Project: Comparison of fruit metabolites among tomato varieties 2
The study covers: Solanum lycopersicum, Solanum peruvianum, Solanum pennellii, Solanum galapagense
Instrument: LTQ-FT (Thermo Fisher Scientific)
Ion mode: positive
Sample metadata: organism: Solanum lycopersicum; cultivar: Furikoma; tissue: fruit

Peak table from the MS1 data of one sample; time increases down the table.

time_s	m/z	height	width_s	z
4	309.004	2.9e4	7	-
4	236.184	2.3e4	7	-
9	1119.732	9.1e3	12	-
9	610.243	3.9e3	15	-
11	810.381	3.4e4	15	1
11	553.263	2.2e4	40	-
11	1217.557	2.0e4	8	-
11	380.033	1.0e4	13	-
11	310.998	6.0e3	36	-
11	1219.563	5.6e3	10	-
12	810.952	8.2e3	40	-
12	1115.560	7.2e3	13	-
12	641.274	5.4e3	15	-
16	612.293	7.1e3	13	-
16	810.970	5.4e3	12	-
16	311.981	2.7e3	10	-
17	378.031	5.5e3	17	-
21	610.263	9.6e3	13	-
21	1114.572	5.9e3	16	-
22	1119.738	6.6e3	35	-
24	553.603	2.1e4	13	-
24	553.936	7.5e3	13	-
26	821.911	7.4e3	8	-
29	608.271	4.3e3	13	-
30	830.396	6.1e3	35	-
30	810.847	4.6e3	36	-
30	308.978	3.4e3	11	-
32	236.184	3.1e4	20	-
32	810.436	2.9e4	23	2
32	1217.570	1.7e4	40	-
32	269.948	1.3e4	8	-
32	1103.710	1.2e4	22	-
32	539.626	1.1e4	28	-
32	415.198	9.5e3	15	-
32	1140.668	7.8e3	27	-
32	812.925	6.2e3	26	-
32	269.809	6.1e3	18	-
32	810.470	6.1e3	16	-
32	1123.641	3.9e3	18	-
32	570.818	2.5e3	23	-
